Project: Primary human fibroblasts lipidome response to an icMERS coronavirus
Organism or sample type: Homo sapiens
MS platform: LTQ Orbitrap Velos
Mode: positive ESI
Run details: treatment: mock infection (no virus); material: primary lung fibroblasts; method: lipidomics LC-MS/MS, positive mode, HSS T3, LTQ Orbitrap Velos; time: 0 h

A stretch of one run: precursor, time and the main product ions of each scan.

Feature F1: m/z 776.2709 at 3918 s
652.781 ... 100
371.191 ... 40
759.204 ... 34
297.131 ... 33
221.095 ... 30
184.068 ... 28
223.075 ... 27
295.126 ... 22
222.081 ... 20
370.202 ... 19
372.188 ... 18
296.159 ... 18
369.185 ... 17
373.191 ... 14
225.029 ... 13
283.095 ... 11
299.154 ... 11
209.097 ... 8
298.185 ... 7
224.130 ... 7
758.034 ... 6
227.032 ... 6

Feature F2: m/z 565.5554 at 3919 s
309.356 ... 100
547.644 ... 59
297.316 ... 41
291.324 ... 41
253.280 ... 35
169.107 ... 25
548.699 ... 25
281.341 ... 24
183.100 ... 23
536.743 ... 20
197.214 ... 19
546.601 ... 18
141.033 ... 17
239.182 ... 16
537.808 ... 15
155.120 ... 14
327.405 ... 11
127.092 ... 11
507.654 ... 10
282.278 ... 9
211.185 ... 8
113.127 ... 8

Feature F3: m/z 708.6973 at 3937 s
650.728 ... 100
632.793 ... 99
663.523 ... 88
409.409 ... 38
690.789 ... 30
603.689 ... 26
691.780 ... 18
652.628 ... 16
411.419 ... 16
651.834 ... 9
407.406 ... 8
437.410 ... 7
184.075 ... 6
645.800 ... 4
673.707 ... 4
648.775 ... 4
607.557 ... 4
630.721 ... 3
604.436 ... 3
621.821 ... 3
655.569 ... 3
649.775 ... 3

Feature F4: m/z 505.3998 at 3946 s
488.546 ... 100
151.081 ... 67
193.129 ... 41
337.416 ... 38
236.216 ... 35
165.150 ... 35
123.102 ... 31
393.338 ... 27
179.230 ... 20
109.133 ... 19
137.090 ... 19
351.405 ... 17
139.104 ... 16
111.077 ... 15
447.462 ... 14
211.223 ... 11
469.503 ... 11
235.292 ... 10
445.530 ... 10
403.476 ... 10
183.146 ... 9
496.942 ... 9

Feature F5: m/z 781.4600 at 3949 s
407.430 ... 100
389.425 ... 45
340.030 ... 19
764.515 ... 14
763.878 ... 5
640.723 ... 4
721.623 ... 4
762.954 ... 3
639.661 ... 3
722.639 ... 2

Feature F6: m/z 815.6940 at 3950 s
184.009 ... 100
797.759 ... 23
184.974 ... 15
186.070 ... 4

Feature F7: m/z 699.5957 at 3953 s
429.343 ... 100
357.277 ... 46
681.626 ... 42
375.297 ... 14
269.238 ... 6
385.352 ... 3
447.467 ... 2
411.452 ... 2

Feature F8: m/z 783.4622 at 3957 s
407.430 ... 100
409.457 ... 77
408.488 ... 71
723.595 ... 61
389.425 ... 49
391.449 ... 39
766.516 ... 34
390.455 ... 32
765.666 ... 26
339.982 ... 20
724.540 ... 20
599.599 ... 10
342.063 ... 9
764.828 ... 9
341.014 ... 9
184.104 ... 6
600.720 ... 5
764.063 ... 3
577.700 ... 3
279.251 ... 2
195.237 ... 2
319.327 ... 2

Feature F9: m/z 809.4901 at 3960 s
184.074 ... 100
626.585 ... 66
146.982 ... 39
125.000 ... 7
586.592 ... 5
185.077 ... 5
750.580 ... 4
603.535 ... 2

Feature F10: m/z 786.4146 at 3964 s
184.008 ... 100
726.524 ... 17
392.324 ... 16
768.760 ... 8
767.898 ... 7
727.605 ... 5
395.406 ... 5
184.958 ... 3
448.495 ... 3
602.650 ... 2

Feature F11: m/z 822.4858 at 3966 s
184.005 ... 100
763.747 ... 29
762.996 ... 10
681.802 ... 9
804.892 ... 7
642.720 ... 5
264.254 ... 5
639.747 ... 5
804.021 ... 4
526.455 ... 4
462.448 ... 3
554.387 ... 3
660.907 ... 3
551.743 ... 3
523.608 ... 2
748.916 ... 2
762.139 ... 2

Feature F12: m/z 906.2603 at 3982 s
355.071 ... 100
359.029 ... 71
341.018 ... 70
221.085 ... 70
149.045 ... 48
281.051 ... 47
225.043 ... 42
299.062 ... 42
285.010 ... 33
429.089 ... 29
239.095 ... 27
415.037 ... 19
400.985 ... 18
344.977 ... 10
266.999 ... 10
418.996 ... 9
167.056 ... 8
147.066 ... 7
207.033 ... 7
475.003 ... 6
326.966 ... 5
184.074 ... 5

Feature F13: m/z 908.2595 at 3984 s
355.071 ... 100
221.085 ... 90
359.029 ... 73
341.018 ... 72
149.045 ... 70
225.043 ... 58
357.068 ... 57
281.051 ... 53
299.062 ... 50
356.071 ... 46
361.027 ... 36
343.016 ... 36
285.010 ... 35
239.095 ... 34
360.029 ... 31
342.018 ... 31
429.089 ... 26
431.088 ... 23
222.085 ... 22
282.052 ... 20
283.049 ... 19
301.059 ... 18

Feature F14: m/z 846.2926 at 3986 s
221.085 ... 100
225.043 ... 72
149.045 ... 46
239.095 ... 40
281.051 ... 34
299.062 ... 33
295.103 ... 24
207.033 ... 13
355.070 ... 12
369.122 ... 9
167.056 ... 8
147.066 ... 8
184.074 ... 7
209.012 ... 5
285.010 ... 4
313.114 ... 3
341.017 ... 2
227.022 ... 2
359.029 ... 2

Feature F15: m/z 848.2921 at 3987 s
221.085 ... 100
225.043 ... 75
149.045 ... 61
184.074 ... 45
239.095 ... 42
299.062 ... 31
281.051 ... 30
222.085 ... 26
295.103 ... 22
223.081 ... 21
226.043 ... 19
227.040 ... 18
207.033 ... 13
282.052 ... 12
283.049 ... 12
240.095 ... 11
300.062 ... 11
301.059 ... 11
167.056 ... 10
241.092 ... 8
147.066 ... 8
296.104 ... 8

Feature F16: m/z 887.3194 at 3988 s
827.884 ... 100
869.841 ... 85
868.944 ... 51
828.854 ... 47
827.046 ... 47
603.476 ... 18
602.407 ... 17
478.488 ... 16
704.836 ... 15
703.770 ... 12
851.991 ... 11
506.492 ... 10
504.511 ... 10
605.466 ... 9
785.980 ... 8
630.524 ... 7
810.690 ... 7
507.416 ... 7
825.212 ... 7
809.045 ... 6
808.011 ... 6
587.789 ... 6

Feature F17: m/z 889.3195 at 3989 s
829.591 ... 100
830.667 ... 52
705.670 ... 33
871.779 ... 21
870.848 ... 16
706.721 ... 7
605.404 ... 7
604.253 ... 5
828.097 ... 4
748.746 ... 4
504.572 ... 3
478.552 ... 3
633.608 ... 3
765.748 ... 3
762.063 ... 3
632.433 ... 3
651.405 ... 3
852.793 ... 3
607.497 ... 3
184.139 ... 2
475.484 ... 2
813.129 ... 2

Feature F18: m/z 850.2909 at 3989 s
184.073 ... 100
221.084 ... 14
149.045 ... 14
225.043 ... 13
666.615 ... 11
223.081 ... 8
227.039 ... 8
125.000 ... 7
239.095 ... 6
222.085 ... 6
185.077 ... 5
299.061 ... 5
281.051 ... 5
146.982 ... 5
151.041 ... 4
301.059 ... 4
226.044 ... 4
667.622 ... 4
292.300 ... 3
283.049 ... 3
241.092 ... 3
282.052 ... 3

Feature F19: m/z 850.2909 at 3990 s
790.805 ... 100
791.777 ... 54
371.155 ... 40
297.147 ... 35
221.081 ... 31
184.072 ... 30
295.106 ... 29
223.028 ... 26
222.091 ... 22
369.183 ... 21
296.107 ... 21
833.254 ... 20
370.174 ... 18
670.909 ... 18
372.182 ... 15
373.166 ... 12
283.146 ... 11
225.050 ... 11
299.084 ... 11
281.016 ... 11
666.727 ... 10
292.303 ... 9

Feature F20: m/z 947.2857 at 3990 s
184.074 ... 100
146.982 ... 12
306.007 ... 11
678.614 ... 6
679.550 ... 6
437.785 ... 5
458.320 ... 4
97.127 ... 4
691.925 ... 4
701.085 ... 4
395.144 ... 4
252.872 ... 4
181.041 ... 4

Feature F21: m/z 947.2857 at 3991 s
928.924 ... 100
862.873 ... 98
861.842 ... 96
929.992 ... 90
887.914 ... 80
886.812 ... 42
888.811 ... 35
835.903 ... 34
492.522 ... 31
930.824 ... 30
785.774 ... 26
811.794 ... 25
763.803 ... 24
642.751 ... 23
889.861 ... 22
885.072 ... 22
836.828 ... 22
793.948 ... 21
784.775 ... 19
809.810 ... 19
861.217 ... 18
911.908 ... 18

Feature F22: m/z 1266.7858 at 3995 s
1266.782 ... 100
1249.368 ... 77
594.180 ... 44
1033.277 ... 40
1248.148 ... 31
1221.230 ... 30
810.844 ... 29
865.125 ... 26
1230.384 ... 26
585.694 ... 24
1134.330 ... 22
1185.806 ... 21
656.729 ... 20
1204.454 ... 20
1235.110 ... 19
648.367 ... 18
1067.378 ... 17
1107.071 ... 17
664.626 ... 16
1187.123 ... 16
1147.963 ... 16
808.943 ... 15

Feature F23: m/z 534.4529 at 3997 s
516.612 ... 100
517.491 ... 46
266.259 ... 12
488.585 ... 9
378.420 ... 7
476.546 ... 7
504.756 ... 6
498.654 ... 6
502.675 ... 6
499.548 ... 6
525.957 ... 6
352.424 ... 6
394.657 ... 5
464.503 ... 5
490.750 ... 5
434.679 ... 4
465.868 ... 4
441.334 ... 4
492.672 ... 3
137.070 ... 3
245.239 ... 3
347.311 ... 3

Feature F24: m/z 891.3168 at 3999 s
184.074 ... 100
185.078 ... 4
146.982 ... 3

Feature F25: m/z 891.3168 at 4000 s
831.739 ... 100
872.877 ... 62
873.775 ... 61
832.782 ... 42
809.718 ... 34
184.037 ... 34
760.795 ... 21
806.771 ... 21
707.778 ... 21
803.844 ... 20
804.833 ... 19
653.518 ... 18
847.786 ... 13
855.975 ... 11
505.506 ... 11
833.971 ... 11
504.311 ... 11
830.761 ... 11
606.529 ... 11
823.858 ... 10
771.704 ... 10
185.059 ... 10

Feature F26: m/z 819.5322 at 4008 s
463.456 ... 100
445.478 ... 59
760.736 ... 22
801.911 ... 21
802.734 ... 15
322.025 ... 13
801.003 ... 12
184.048 ... 11
634.741 ... 10
759.903 ... 8
678.737 ... 6
635.828 ... 4
185.030 ... 3
464.117 ... 3
251.286 ... 3
575.538 ... 3
664.594 ... 2
810.540 ... 2
347.404 ... 2
763.718 ... 2
186.070 ... 2
686.817 ... 2

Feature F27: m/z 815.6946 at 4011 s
184.000 ... 100
797.787 ... 23
185.025 ... 13
186.068 ... 4

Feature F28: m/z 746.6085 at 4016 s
184.032 ... 100
605.675 ... 54
728.870 ... 10
729.802 ... 3
727.955 ... 3
686.750 ... 2

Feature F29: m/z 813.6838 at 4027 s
183.997 ... 100
795.768 ... 28
753.684 ... 11
754.668 ... 4

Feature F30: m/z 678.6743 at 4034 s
184.073 ... 100
660.709 ... 69
264.270 ... 36
133.086 ... 22
674.117 ... 16
323.327 ... 16
366.379 ... 15
276.244 ... 14
264.882 ... 14
427.387 ... 13
151.853 ... 13

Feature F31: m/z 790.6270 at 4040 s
183.989 ... 100
605.627 ... 45
184.978 ... 13
666.773 ... 9
772.842 ... 6
649.656 ... 6
747.592 ... 5
771.943 ... 4
186.055 ... 3
773.750 ... 2

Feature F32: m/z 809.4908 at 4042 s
435.449 ... 100
417.478 ... 48
340.007 ... 15
792.528 ... 9
750.658 ... 8
791.865 ... 5
305.345 ... 2

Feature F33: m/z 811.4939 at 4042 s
751.698 ... 100
435.474 ... 75
752.691 ... 51
184.041 ... 19
342.099 ... 17
794.677 ... 16
793.655 ... 15
627.749 ... 14
339.993 ... 13
628.785 ... 8
341.142 ... 4
750.668 ... 3
438.220 ... 3
791.556 ... 3

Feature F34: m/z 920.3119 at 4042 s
221.085 ... 100
225.043 ... 74
149.045 ... 49
239.095 ... 40
281.052 ... 39
299.062 ... 37
295.103 ... 23
184.074 ... 14
207.033 ... 14
355.071 ... 12
167.056 ... 9
369.122 ... 8
147.066 ... 8
209.012 ... 5
285.010 ... 4
359.029 ... 3
341.018 ... 3
652.603 ... 3
313.114 ... 3
227.022 ... 3
776.594 ... 2

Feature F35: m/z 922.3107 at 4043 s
221.085 ... 100
225.043 ... 77
149.045 ... 59
239.095 ... 41
281.051 ... 33
299.062 ... 32
222.085 ... 23
295.103 ... 21
223.081 ... 19
226.043 ... 18
207.033 ... 16
227.039 ... 14
282.052 ... 12
300.062 ... 12
167.056 ... 11
301.059 ... 11
283.049 ... 11
184.074 ... 10
240.096 ... 10
355.070 ... 9
147.066 ... 9
241.092 ... 8

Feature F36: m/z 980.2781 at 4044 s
149.045 ... 100
281.051 ... 98
299.062 ... 92
221.085 ... 88
359.029 ... 77
225.043 ... 76
341.018 ... 72
285.010 ... 62
355.070 ... 41
239.095 ... 37
344.977 ... 36
415.037 ... 22
400.985 ... 22
266.999 ... 21
326.966 ... 18
167.056 ... 17
147.066 ... 16
207.032 ... 15
324.987 ... 14
418.994 ... 8
283.030 ... 7
209.012 ... 7

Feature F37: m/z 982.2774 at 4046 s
221.085 ... 100
149.045 ... 98
281.052 ... 84
355.071 ... 84
299.062 ... 80
341.018 ... 75
225.043 ... 68
359.029 ... 68
239.095 ... 34
356.071 ... 34
285.010 ... 33
415.038 ... 32
357.067 ... 32
282.052 ... 29
343.016 ... 29
360.030 ... 28
361.027 ... 26
300.063 ... 26
342.019 ... 26
283.049 ... 24
417.036 ... 24
301.060 ... 22

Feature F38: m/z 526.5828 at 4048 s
507.795 ... 100
508.754 ... 5

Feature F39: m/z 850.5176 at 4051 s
791.800 ... 100
184.046 ... 67
790.823 ... 62
667.685 ... 10
709.791 ... 5
832.834 ... 5
832.091 ... 5
666.717 ... 3
768.786 ... 3
765.424 ... 3

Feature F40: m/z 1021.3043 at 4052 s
525.746 ... 100
497.703 ... 98
498.693 ... 65
526.682 ... 56
1004.219 ... 35
524.768 ... 34
962.399 ... 29
963.108 ... 18
1005.168 ... 18
963.975 ... 18
838.892 ... 13
331.045 ... 9
965.387 ... 9
390.132 ... 9
860.755 ... 8
827.781 ... 6
1014.177 ... 6
716.719 ... 6
781.841 ... 6
937.941 ... 6
960.307 ... 5
746.367 ... 5

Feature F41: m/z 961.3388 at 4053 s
944.019 ... 100
944.985 ... 63
926.025 ... 28
943.255 ... 23
927.090 ... 19
876.964 ... 11
901.943 ... 8
875.797 ... 7
903.007 ... 6
897.987 ... 5
641.646 ... 4
925.173 ... 4
945.609 ... 4
915.947 ... 3
901.144 ... 3
842.775 ... 2
778.894 ... 2

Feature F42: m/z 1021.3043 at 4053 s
525.580 ... 100
524.577 ... 97
496.545 ... 96
497.548 ... 79
330.962 ... 16
390.035 ... 16
184.074 ... 16
329.963 ... 5
389.038 ... 5
296.332 ... 4
506.565 ... 4
478.533 ... 3
286.289 ... 3
812.546 ... 3
902.946 ... 3
217.880 ... 3
343.042 ... 3
667.179 ... 3
220.849 ... 3
338.875 ... 3
338.890 ... 2
648.300 ... 2

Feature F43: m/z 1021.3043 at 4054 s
524.648 ... 100
497.591 ... 92
525.679 ... 89
961.777 ... 19
962.784 ... 15
1003.283 ... 13
1004.019 ... 8
961.008 ... 6
390.070 ... 6
838.741 ... 5
613.741 ... 4
526.577 ... 3
331.007 ... 3
839.829 ... 3
613.086 ... 2
761.678 ... 2

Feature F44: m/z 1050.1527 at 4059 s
525.686 ... 100
524.758 ... 62
526.630 ... 44

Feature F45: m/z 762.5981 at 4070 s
183.981 ... 100
744.803 ... 8
621.610 ... 6
184.945 ... 6
745.826 ... 6
577.684 ... 4
526.739 ... 4
743.885 ... 2
186.070 ... 2

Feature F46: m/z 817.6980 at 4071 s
184.005 ... 100
184.983 ... 25
799.801 ... 23
185.983 ... 7
758.669 ... 4
676.774 ... 4
800.682 ... 3
757.842 ... 3
799.103 ... 3

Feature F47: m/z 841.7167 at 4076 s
183.999 ... 100
823.861 ... 37
782.764 ... 10
781.803 ... 7
783.777 ... 5
794.728 ... 4
756.762 ... 4
764.625 ... 3
823.009 ... 3
824.854 ... 3
656.742 ... 2

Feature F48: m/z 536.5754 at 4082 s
519.053 ... 100
520.030 ... 32
503.153 ... 24
281.000 ... 19
504.283 ... 7
268.271 ... 5
476.401 ... 4
478.535 ... 4
494.573 ... 3
299.275 ... 3
507.711 ... 3
528.120 ... 2

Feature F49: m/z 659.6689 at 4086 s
641.749 ... 100
351.425 ... 12
337.335 ... 12
323.356 ... 11
393.459 ... 11
642.643 ... 11
309.383 ... 10
601.749 ... 9
435.448 ... 9
365.392 ... 9
295.276 ... 9
253.235 ... 8
421.474 ... 8
623.825 ... 8
379.454 ... 8
449.522 ... 8
519.587 ... 7
491.559 ... 7
267.288 ... 7
613.874 ... 7
603.790 ... 6
533.530 ... 6

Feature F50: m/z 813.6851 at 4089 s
184.029 ... 100
795.815 ... 25
753.665 ... 14
754.672 ... 6
794.982 ... 2
629.679 ... 2

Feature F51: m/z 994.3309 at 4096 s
221.085 ... 100
225.043 ... 75
149.045 ... 51
239.095 ... 40
281.051 ... 36
299.062 ... 36
295.103 ... 15
207.033 ... 15
355.070 ... 13
167.055 ... 10
147.065 ... 9
369.122 ... 6
285.009 ... 4
184.074 ... 4
209.011 ... 4
359.030 ... 3
330.962 ... 3
341.015 ... 3
227.021 ... 2
313.116 ... 2
390.034 ... 2

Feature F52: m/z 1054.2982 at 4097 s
355.070 ... 100
221.085 ... 75
281.051 ... 66
299.062 ... 60
149.045 ... 55
359.029 ... 50
341.018 ... 48
225.043 ... 48
285.010 ... 37
415.037 ... 33
239.095 ... 29
344.977 ... 16
400.986 ... 16
167.056 ... 12
429.089 ... 11
266.999 ... 11
147.066 ... 11
207.032 ... 10
418.995 ... 8
326.966 ... 7
295.104 ... 5
475.004 ... 5

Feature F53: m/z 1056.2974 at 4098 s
221.085 ... 100
355.070 ... 92
149.045 ... 79
281.051 ... 69
225.043 ... 68
299.062 ... 68
359.029 ... 45
239.095 ... 39
285.010 ... 39
356.072 ... 39
341.018 ... 38
357.068 ... 31
282.052 ... 22
361.025 ... 21
300.063 ... 20
415.038 ... 20
222.086 ... 18
342.018 ... 18
360.027 ... 17
301.058 ... 15
283.049 ... 15
167.055 ... 15

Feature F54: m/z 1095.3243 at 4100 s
1078.271 ... 100
1077.201 ... 75
1036.820 ... 62
1037.666 ... 42
605.840 ... 37
1034.283 ... 31
603.838 ... 29
491.451 ... 28
513.471 ... 22
922.255 ... 21
1007.273 ... 21
1035.328 ... 20
512.478 ... 19
1059.036 ... 19
867.057 ... 19
943.860 ... 18
1010.000 ... 18
490.522 ... 17
1010.882 ... 16
504.533 ... 16
485.452 ... 16
1051.287 ... 16

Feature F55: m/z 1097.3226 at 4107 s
1079.241 ... 100
1080.073 ... 57
1037.144 ... 44
995.143 ... 23
1036.296 ... 22
492.580 ... 20
808.798 ... 20
1055.099 ... 20
914.945 ... 20
978.907 ... 20
1067.596 ... 18
991.740 ... 18
521.621 ... 18
911.887 ... 18
916.048 ... 18
1008.845 ... 16
944.307 ... 16
633.650 ... 16
1051.660 ... 15
998.470 ... 15
1035.071 ... 14
462.523 ... 14

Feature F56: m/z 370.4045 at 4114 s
352.405 ... 100
355.122 ... 41
353.372 ... 20
282.085 ... 8
161.072 ... 5
300.186 ... 5
260.301 ... 5
244.195 ... 5
274.296 ... 4
281.125 ... 3
203.174 ... 3
148.994 ... 3
233.264 ... 3
257.199 ... 3
310.315 ... 3
259.218 ... 2
189.223 ... 2
299.165 ... 2
234.282 ... 2
287.339 ... 2

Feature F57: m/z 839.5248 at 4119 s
779.613 ... 100
184.074 ... 91
655.620 ... 90
780.617 ... 76
656.626 ... 52
146.982 ... 17
654.613 ... 13
778.608 ... 8
774.547 ... 7
95.085 ... 5
340.006 ... 5
97.101 ... 5
762.508 ... 4
185.076 ... 4
342.000 ... 4
341.009 ... 3
111.117 ... 3
123.117 ... 2
109.100 ... 2
137.132 ... 2

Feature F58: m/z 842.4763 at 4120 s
184.073 ... 100
842.480 ... 26
185.078 ... 7
587.512 ... 4
686.207 ... 4
620.079 ... 4
183.075 ... 4
270.229 ... 4
452.038 ... 3
283.694 ... 3
554.729 ... 3
275.000 ... 3
251.275 ... 3
183.201 ... 3
209.196 ... 3

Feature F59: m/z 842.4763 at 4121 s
184.024 ... 100
825.948 ... 29
825.045 ... 21
826.958 ... 17
185.092 ... 13
522.657 ... 13
783.695 ... 11
576.582 ... 8
784.765 ... 7
521.675 ... 7
575.677 ... 7
785.829 ... 4
572.698 ... 4
574.675 ... 3
571.542 ... 3
834.669 ... 3
702.379 ... 3
808.030 ... 3
559.698 ... 3
758.731 ... 3
561.626 ... 2
495.654 ... 2

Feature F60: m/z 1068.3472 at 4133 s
221.084 ... 100
225.043 ... 79
149.045 ... 51
239.095 ... 36
281.051 ... 33
299.062 ... 32
222.085 ... 22
207.033 ... 15
226.043 ... 15
295.103 ... 11
300.062 ... 11
282.051 ... 11
167.056 ... 11
355.070 ... 8
240.095 ... 8
147.066 ... 8
209.012 ... 7
285.009 ... 5
356.070 ... 5
150.044 ... 4
296.103 ... 4
369.121 ... 3
